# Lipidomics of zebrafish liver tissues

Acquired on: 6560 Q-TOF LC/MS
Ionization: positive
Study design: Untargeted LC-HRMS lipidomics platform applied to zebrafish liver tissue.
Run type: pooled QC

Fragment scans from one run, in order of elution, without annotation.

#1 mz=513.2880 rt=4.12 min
strong (>30%): 513.2812
medium (5-30%): 73.0629 133.0883
weak (<5%): 194.9966 493.3100

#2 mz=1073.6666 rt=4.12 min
strong (>30%): 373.2136 723.4359 1073.6561
medium (5-30%): 90.0915 167.0652 547.3632 736.9510
weak (<5%): 298.3551 373.2760

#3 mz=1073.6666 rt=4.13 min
strong (>30%): 1073.6538
medium (5-30%): 373.2090 465.2297 533.3470 922.5992 928.3735 1020.4028
weak (<5%): 374.2105 724.4397 901.5997

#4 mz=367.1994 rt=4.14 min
strong (>30%): 367.1944
medium (5-30%): 163.1448 210.0440 219.1379 324.2205
weak (<5%): 153.1227 231.0667

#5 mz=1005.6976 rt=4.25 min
strong (>30%): 524.3699
medium (5-30%): 104.1051 184.0728 341.3181 505.3150 507.3573 572.3615 678.3672 860.5399
weak (<5%): 944.5089

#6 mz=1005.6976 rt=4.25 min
strong (>30%): 524.3701
medium (5-30%): 505.3101 506.3575 525.3754 678.0765
weak (<5%): 504.3003 547.3575

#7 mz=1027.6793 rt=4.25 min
strong (>30%): 546.3537
medium (5-30%): 104.1076 146.9863 359.2105 487.2827 526.2833 527.2902 547.3621 663.2084 905.4695

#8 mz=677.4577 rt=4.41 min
strong (>30%): 184.0736 375.2262
medium (5-30%): 83.0488 123.0400 164.9163 269.1384 315.3505 325.2140 326.2072 376.2276

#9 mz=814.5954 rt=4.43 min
strong (>30%): 663.5701 681.5825 682.5771
medium (5-30%): 131.0703 184.0732 221.1384 318.6698 645.5594 664.5671 699.5886

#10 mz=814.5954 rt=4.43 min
strong (>30%): 681.5809 734.6298
medium (5-30%): 279.2326 631.4312 663.5707 682.5840 685.5058 699.5903 717.6010 735.6323

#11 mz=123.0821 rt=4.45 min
strong (>30%): 81.0698 123.0795
medium (5-30%): 105.0688

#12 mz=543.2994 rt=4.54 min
strong (>30%): 543.2936
medium (5-30%): 64.9774 72.0417 104.9887 106.0721 255.1137 301.2523 385.1853 395.1738 413.3181

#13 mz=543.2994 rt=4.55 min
strong (>30%): 461.3606 543.2942
medium (5-30%): 130.1574 397.2989 413.3142 421.3726 453.3366 511.4050
weak (<5%): 159.1150

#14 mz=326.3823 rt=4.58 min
strong (>30%): 95.0845 97.1000
medium (5-30%): 222.1536

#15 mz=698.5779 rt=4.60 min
strong (>30%): 698.5716
medium (5-30%): 128.9532 133.0897 146.9819 195.0962 221.1378 285.0366 307.1577 556.2718 557.4148

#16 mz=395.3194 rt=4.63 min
strong (>30%): 89.0585 133.0851 239.1505 395.3152
medium (5-30%): 98.0692 123.1177 151.1458 177.1108 209.1923 363.2919

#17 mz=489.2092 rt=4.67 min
strong (>30%): 453.2223 489.2036
medium (5-30%): 61.9743 176.1052 197.0728 259.1647 301.2100 357.1402 399.1937 429.1180

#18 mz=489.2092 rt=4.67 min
strong (>30%): 128.9537 198.0823 211.0830 408.2159 453.2321 454.2298
medium (5-30%): 151.1495 285.1544 428.3642 454.3609

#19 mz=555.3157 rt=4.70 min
strong (>30%): 87.0413 125.9361 159.1024 215.1767 283.1735 299.2689 417.2684 452.3645 473.3174 491.3460

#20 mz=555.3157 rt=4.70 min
strong (>30%): 76.0759 201.1081 277.1812 371.2276 457.2953 495.2074 515.2379 520.3330 521.3769

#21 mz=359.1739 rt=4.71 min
strong (>30%): 80.9485 91.0531 268.2998 285.2752
medium (5-30%): 139.0668 197.0799 225.1056 301.2085

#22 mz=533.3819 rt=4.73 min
strong (>30%): 533.3804
medium (5-30%): 104.9921 105.1111 179.0683 195.1002 453.3735 475.2477
weak (<5%): 231.1333 459.2047 515.4852

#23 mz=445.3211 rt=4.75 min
strong (>30%): 72.0810 83.0859 97.0659 207.1005 283.1134

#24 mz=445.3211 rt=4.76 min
strong (>30%): 71.0840 82.9429 195.0987 372.1701 432.1974
medium (5-30%): 165.1654 341.0184

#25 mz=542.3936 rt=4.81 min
strong (>30%): 219.1743
medium (5-30%): 104.1063 211.1104 220.1742 323.1824
weak (<5%): 78.9746 133.0858 177.1140 461.3248

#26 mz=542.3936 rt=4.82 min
strong (>30%): 219.1738
medium (5-30%): 139.0736 180.0739 243.1618 285.2449 307.1887
weak (<5%): 220.1759 251.1245 443.7417

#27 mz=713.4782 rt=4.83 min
strong (>30%): 327.2265
medium (5-30%): 71.0838 101.0586 250.1750 328.2285 342.1856 393.1948 409.2318 631.4731 696.4724

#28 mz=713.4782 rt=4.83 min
strong (>30%): 713.4695
medium (5-30%): 112.0810 135.1018 409.2271 631.4660 632.4728
weak (<5%): 327.2318 658.3236

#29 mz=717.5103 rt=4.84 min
strong (>30%): 327.2264 413.2662
medium (5-30%): 78.9745 301.1379 328.2339 414.2652 632.4737
weak (<5%): 148.0017 412.2008 635.1231

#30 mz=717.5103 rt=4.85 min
strong (>30%): 327.2264 413.2685
medium (5-30%): 334.2696 386.2505 414.2677 635.5112
weak (<5%): 429.0909 600.3951

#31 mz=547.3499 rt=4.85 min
strong (>30%): 329.1764 547.3419
medium (5-30%): 141.1261 157.0843 211.0935 328.8614 330.1774 343.1993 404.2816 531.4315

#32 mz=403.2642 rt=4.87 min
strong (>30%): 98.9166 149.0593 294.2851 329.2435
medium (5-30%): 83.0855 161.0950 197.0795 209.1130 367.1863

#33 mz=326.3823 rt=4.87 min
strong (>30%): 326.3787
medium (5-30%): 233.0378
weak (<5%): 186.2264

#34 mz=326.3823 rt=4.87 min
strong (>30%): 326.3784
medium (5-30%): 151.0730 207.1024

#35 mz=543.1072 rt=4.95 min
strong (>30%): 141.0878 217.0843 224.0636 225.0594 248.1770 281.8339 465.2410 508.4618 520.2310
medium (5-30%): 403.2604

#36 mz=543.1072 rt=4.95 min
strong (>30%): 76.0756 224.0648 226.0579 282.0459 283.1493 284.0479
medium (5-30%): 177.1106 412.2829

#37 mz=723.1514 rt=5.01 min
strong (>30%): 723.1394
medium (5-30%): 722.5206 723.5196
weak (<5%): 723.3672 723.4709

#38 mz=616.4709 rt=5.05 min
strong (>30%): 616.4671
medium (5-30%): 89.0586 99.1150 265.1676 274.2422 321.2036 335.2596 361.2962 459.2773 583.4406

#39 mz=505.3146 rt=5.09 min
strong (>30%): 165.0904 285.1255 329.2446 393.1842 449.2446
medium (5-30%): 167.0674 235.0944 320.0993 400.9818 490.0554

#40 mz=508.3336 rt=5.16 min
strong (>30%): 73.0646 173.0945 209.1194 251.1642
medium (5-30%): 81.0309 82.0726 135.0776 135.1128 136.0829 328.9647

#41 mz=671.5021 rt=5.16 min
strong (>30%): 112.9029 131.0828 167.0874 173.1278 376.2514 415.0309 534.9699 637.0782 655.3529 655.5009

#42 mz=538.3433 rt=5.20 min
strong (>30%): 281.1753
medium (5-30%): 73.0633 135.0802 177.0125 186.8244 224.0648 281.0505 282.0478 319.2995 481.2737

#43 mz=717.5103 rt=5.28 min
strong (>30%): 329.2425 411.2418
medium (5-30%): 89.0585 104.9917 135.0793 393.1514 412.2494 424.2555 455.2242 635.5004

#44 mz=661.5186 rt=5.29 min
strong (>30%): 329.2388 355.2589 661.5112
medium (5-30%): 133.0827 173.1321 289.2160
weak (<5%): 356.2579

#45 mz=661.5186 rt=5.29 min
strong (>30%): 329.2415 355.2606
medium (5-30%): 87.0431 134.0888 353.2124 355.1755 356.2548 483.1971 517.2078

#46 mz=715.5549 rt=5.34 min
strong (>30%): 416.2630 496.3979 526.4067
medium (5-30%): 95.0841 109.1022 127.0737 135.0803 188.1158 497.4015 666.4952

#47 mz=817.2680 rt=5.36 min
strong (>30%): 71.0482 184.0735
medium (5-30%): 89.0601 124.1106 303.2321 553.4411 557.0362 603.2266 677.6140 768.3897

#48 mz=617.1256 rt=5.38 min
strong (>30%): 617.1189
medium (5-30%): 133.0842 225.0613 282.0516 283.0483 315.1902 358.0664
weak (<5%): 149.0202 284.0560 600.4291

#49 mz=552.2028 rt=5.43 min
strong (>30%): 73.0478 266.9979 281.0499 355.0701
medium (5-30%): 207.0318 221.0830 223.0632 341.0166 356.0690 371.1057

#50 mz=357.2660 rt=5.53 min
strong (>30%): 281.2806 322.3261 341.0135
medium (5-30%): 183.1124

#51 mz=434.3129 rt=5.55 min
strong (>30%): 101.0597 151.1013 270.9690 375.2315
medium (5-30%): 151.0742

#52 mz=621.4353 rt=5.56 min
strong (>30%): 113.0589 151.1112 165.0903 193.1219 243.2091 355.0690 415.0283 429.0517 454.1480 557.5289

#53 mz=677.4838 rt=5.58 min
strong (>30%): 677.4770
medium (5-30%): 99.0423 127.0719 136.0840 201.0884 261.2204 327.2514 377.2760 511.2290 560.4972

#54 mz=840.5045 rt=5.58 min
strong (>30%): 184.0708 781.4164 782.4203
medium (5-30%): 71.0711 192.0044 227.2000 629.3904 657.4300 657.5340 764.4831

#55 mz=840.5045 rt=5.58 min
strong (>30%): 184.0746 781.4149 782.3955 782.5421
medium (5-30%): 372.1024 695.4539 697.0535 781.4821 822.5884 825.5216

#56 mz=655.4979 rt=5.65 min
strong (>30%): 655.4941
medium (5-30%): 111.0821 139.0764 223.0771 284.2037 341.0183 399.2431 429.0841 637.4733
weak (<5%): 311.2583

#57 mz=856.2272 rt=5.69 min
strong (>30%): 184.0739 185.0771
medium (5-30%): 86.0960 125.0010 186.0771 357.0686 774.5012
weak (<5%): 355.0706 359.0689 360.0569

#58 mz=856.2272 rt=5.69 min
strong (>30%): 184.0731
medium (5-30%): 85.0268 97.1006 185.0771 186.0810 357.0671 374.1012 375.1023 433.0821 448.1127

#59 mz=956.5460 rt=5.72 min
strong (>30%): 874.5366
medium (5-30%): 540.2638 595.4506 815.4583 875.4672 875.5363 956.5592
weak (<5%): 850.5307

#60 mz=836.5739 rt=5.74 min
strong (>30%): 184.0727 651.5340 778.5362
medium (5-30%): 91.0538 255.1751 341.3048 474.9993 623.5128 652.5358 779.5354

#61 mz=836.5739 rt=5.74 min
strong (>30%): 651.5332 778.5356
medium (5-30%): 182.1237 341.3030 357.0661 652.5347 777.4609 779.5402
weak (<5%): 664.5298 742.5322

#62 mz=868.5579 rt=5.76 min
strong (>30%): 184.0726 868.5558
medium (5-30%): 119.0845 146.9777 185.0754 282.0515 685.4986 809.4692 811.9319
weak (<5%): 810.4697

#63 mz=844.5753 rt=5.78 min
strong (>30%): 844.5826
medium (5-30%): 86.0948 184.0731
weak (<5%): 365.2493 484.3385 800.5111

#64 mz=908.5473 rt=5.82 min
strong (>30%): 767.4601 826.5354 908.5370
medium (5-30%): 67.0558 86.0949 283.0195 643.4712 648.5051 827.5358 850.5275

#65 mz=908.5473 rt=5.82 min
strong (>30%): 826.5326 908.5354
medium (5-30%): 444.4423 571.4368 791.4572 827.9428
weak (<5%): 284.0229 649.5239 767.4551 827.5413

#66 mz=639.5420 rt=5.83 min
strong (>30%): 639.5326
medium (5-30%): 81.0692 89.0583 171.1112 185.1283 259.1685 283.2046 313.2670 427.3060 479.3319

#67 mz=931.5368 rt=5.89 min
strong (>30%): 630.3130 653.5378 654.5543
medium (5-30%): 654.6008 873.5859

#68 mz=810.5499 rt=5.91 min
strong (>30%): 184.0730 625.5195 626.5232 810.5457
medium (5-30%): 91.0545 139.1114 185.0729 670.4784 751.4645 804.3665

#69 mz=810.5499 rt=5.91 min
strong (>30%): 184.0726 625.5156 810.5614
medium (5-30%): 106.0484 186.0785 427.3500 626.5147 669.4842 670.4847
weak (<5%): 751.4693

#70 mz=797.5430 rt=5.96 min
strong (>30%): 195.0026 739.4724
medium (5-30%): 184.0695 582.0864 603.5341 628.5418 739.5106

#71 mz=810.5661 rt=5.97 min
strong (>30%): 184.0732 625.5151 810.5773
medium (5-30%): 207.9983 347.2547 789.4994

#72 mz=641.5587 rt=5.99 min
strong (>30%): 641.5505
medium (5-30%): 69.0342 271.2453 341.3004 355.3254 357.0625
weak (<5%): 385.1159

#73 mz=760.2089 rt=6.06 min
strong (>30%): 184.0715 223.0626 281.0494 355.0690 371.1014
medium (5-30%): 185.0727 356.0739 372.1054 429.0861 445.1206

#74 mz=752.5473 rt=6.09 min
strong (>30%): 184.0737
medium (5-30%): 86.0935 185.0748 311.2576 313.2729 547.4697 569.4545 611.5007 693.4412

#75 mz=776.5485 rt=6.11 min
strong (>30%): 635.5037 776.5582
medium (5-30%): 79.0515 86.0987 89.0587 93.0726 184.0743 354.2710 636.5080

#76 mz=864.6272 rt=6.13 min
strong (>30%): 184.0726 806.5688
medium (5-30%): 398.2693 723.5298 724.5377 807.5767
weak (<5%): 95.0868 173.1310 679.5650

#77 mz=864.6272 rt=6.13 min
strong (>30%): 806.5683 807.5751
medium (5-30%): 184.0732
weak (<5%): 679.5720 723.5289 724.5444

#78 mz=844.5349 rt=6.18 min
strong (>30%): 844.5242
medium (5-30%): 184.0724 785.4543

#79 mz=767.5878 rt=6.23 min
strong (>30%): 184.0735 626.5138
medium (5-30%): 624.4972 625.5089 754.5334
weak (<5%): 98.9816

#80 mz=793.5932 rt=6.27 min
strong (>30%): 184.0735
medium (5-30%): 86.0960 185.0784 652.5266 793.5977
weak (<5%): 124.9986 186.0756 650.5211 651.5364 780.5594

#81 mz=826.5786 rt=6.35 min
strong (>30%): 184.0742 572.3616
medium (5-30%): 185.0780 807.5726 809.4616

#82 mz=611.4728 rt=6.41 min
strong (>30%): 147.0694 221.0810 264.2688 269.0003 356.0612 357.0640

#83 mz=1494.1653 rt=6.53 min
strong (>30%): 184.0711
medium (5-30%): 734.5719 760.5828
weak (<5%): 71.0703 86.0964 748.5903 760.6622 1162.8499

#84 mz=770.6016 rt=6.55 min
strong (>30%): 195.1144 629.5407
medium (5-30%): 82.0710 123.1133 136.1196 184.0729 565.5151 627.5355 628.5346 770.5999

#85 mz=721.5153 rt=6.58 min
strong (>30%): 578.5198 721.5081
medium (5-30%): 60.0637 580.5320

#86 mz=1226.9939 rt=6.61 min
strong (>30%): 546.5264 564.5319
medium (5-30%): 547.5261 834.5897
weak (<5%): 282.2758 528.5147 565.5301 663.4685

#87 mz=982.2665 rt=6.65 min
strong (>30%): 355.0680 371.1008 429.0902
medium (5-30%): 223.0622 224.0690 281.0490 297.0825 341.0176 356.0738 445.1181

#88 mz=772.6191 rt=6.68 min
strong (>30%): 184.0732
medium (5-30%): 631.5567 772.6183
weak (<5%): 86.0951 87.0975 98.0659 592.5692 629.5500 630.5495 690.5130

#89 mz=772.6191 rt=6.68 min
strong (>30%): 184.0736 772.6198
medium (5-30%): 93.0682 631.5554 690.5161
weak (<5%): 69.0699 86.0944 186.0743 629.5534 632.5554

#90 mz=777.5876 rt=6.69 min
strong (>30%): 184.0732 385.2733 386.2775 392.2943 393.2982 636.5405 637.5524
medium (5-30%): 70.0644 81.0684 185.0778

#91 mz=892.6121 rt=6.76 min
strong (>30%): 810.5952
medium (5-30%): 73.0482 184.0761 751.5246 811.6011 892.6123
weak (<5%): 605.5480 627.5331 752.5280 812.2089

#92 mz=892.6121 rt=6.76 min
strong (>30%): 810.5983 892.6004
medium (5-30%): 811.5984
weak (<5%): 431.0850 751.5268 811.3102 829.7910 834.5940

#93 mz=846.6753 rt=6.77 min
strong (>30%): 184.0741 788.6171
medium (5-30%): 185.0758 354.2812 653.4232 705.5814 706.5896 789.6154
weak (<5%): 82.0217 414.8366

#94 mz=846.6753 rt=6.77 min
strong (>30%): 788.6170
medium (5-30%): 184.0749 705.5848 789.6215
weak (<5%): 706.5839

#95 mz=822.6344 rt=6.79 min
strong (>30%): 184.0727 822.6230
medium (5-30%): 681.5751 682.5829
weak (<5%): 95.0854 97.0624 124.9965 184.1651 358.3136 763.5808

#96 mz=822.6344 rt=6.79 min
strong (>30%): 184.0722 681.5803
medium (5-30%): 95.0832 98.0943 642.5743 680.5699 763.5333 764.6104 810.5933 810.6310

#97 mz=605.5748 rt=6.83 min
strong (>30%): 299.2583 346.3337 570.5477
medium (5-30%): 300.2632 347.3339 571.5499
weak (<5%): 81.0710 177.1094 265.2505 570.8731

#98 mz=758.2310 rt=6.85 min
strong (>30%): 184.0739 281.0517 429.0882 503.1096
medium (5-30%): 221.0845 282.0515 341.0171 355.0706 415.0360 504.1097

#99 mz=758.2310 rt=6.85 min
strong (>30%): 281.0512 758.2200
medium (5-30%): 184.0739 341.0196 355.0709 429.0906 503.1078
weak (<5%): 147.0659 221.0814 445.1196

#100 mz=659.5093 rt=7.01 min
strong (>30%): 659.5032
medium (5-30%): 64.9772 69.0713 97.0645 211.1435 285.2182 313.2727 360.2726 641.5525
weak (<5%): 265.2560

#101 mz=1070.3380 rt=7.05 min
strong (>30%): 355.0713 371.1003 429.0891 445.1190
medium (5-30%): 221.0830 267.0017 281.0518 341.0157 356.0680 430.0887

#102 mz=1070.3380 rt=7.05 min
strong (>30%): 355.0701 371.1028 372.1048 445.1222 1070.3285
medium (5-30%): 223.0593 281.0485 429.0890 503.1090 519.1299

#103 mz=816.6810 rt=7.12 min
strong (>30%): 184.0728
medium (5-30%): 185.0765
weak (<5%): 86.0957 618.6090 636.6277 654.6391

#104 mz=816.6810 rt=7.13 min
strong (>30%): 184.0725
medium (5-30%): 181.1204 185.0760 525.8204 654.6390 798.6783
weak (<5%): 355.0663 655.6434

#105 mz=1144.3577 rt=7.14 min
strong (>30%): 355.0692 371.1006 429.0901 445.1221
medium (5-30%): 74.0465 267.0006 281.0518 341.0147 430.0882 503.1096

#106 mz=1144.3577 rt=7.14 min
strong (>30%): 355.0716 371.1011 445.1190 1144.3472
medium (5-30%): 221.0863 281.0539 297.0842 341.0202 429.0885 430.0833

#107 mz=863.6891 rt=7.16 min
strong (>30%): 863.6793
medium (5-30%): 145.1023 146.9794 184.0733 206.0546 722.6148 804.6217
weak (<5%): 585.4338 682.6636 847.5016

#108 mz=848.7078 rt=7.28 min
strong (>30%): 147.0641 184.0750 295.0995 535.4742 575.4721
medium (5-30%): 133.1038 221.0825 235.1662 283.0414 325.2713

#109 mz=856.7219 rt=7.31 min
strong (>30%): 397.3836 856.7315
medium (5-30%): 184.0744 658.6500 676.6592 838.7153
weak (<5%): 95.0841 299.2776 395.3728 425.2920

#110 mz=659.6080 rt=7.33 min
strong (>30%): 123.1141 250.2632 264.2702 265.2740 313.2720 460.2850 497.3792 603.5726 641.6497 642.6271

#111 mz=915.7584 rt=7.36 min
strong (>30%): 281.0493 355.0690 595.4678 601.5135 602.5238 615.4958 616.5010 617.5134 618.5175 898.7587

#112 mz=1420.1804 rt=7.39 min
strong (>30%): 721.5774
medium (5-30%): 397.2740 445.1174 722.5804
weak (<5%): 183.1042 722.1633

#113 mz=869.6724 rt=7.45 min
strong (>30%): 184.0734 869.6635
medium (5-30%): 121.1048 613.4775
weak (<5%): 176.1501 204.9531 591.4369 598.4855 612.4607 632.5603

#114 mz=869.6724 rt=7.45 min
strong (>30%): 869.6644
weak (<5%): 67.0549 184.0707 261.2230 303.1581 574.4757 587.4009 612.4582 742.0092 852.7178

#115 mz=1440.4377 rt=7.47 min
strong (>30%): 341.0161 355.0701 371.1009 429.0908 445.1218
medium (5-30%): 281.0547 297.0829 503.1074 504.1056 577.1278

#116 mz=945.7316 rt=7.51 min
strong (>30%): 945.7202
medium (5-30%): 81.0683 96.0891 147.1143 393.2997 447.3525 460.9457 599.4971 600.4918 928.7819

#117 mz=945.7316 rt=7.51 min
strong (>30%): 136.0849 141.1309 161.1302 275.2006 429.0885 442.4073 599.4997 624.5020 676.5925 910.8011

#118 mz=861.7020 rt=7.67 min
strong (>30%): 861.6902
medium (5-30%): 71.0720 328.3055 415.0370 416.0375 575.4921 577.5271 845.0963
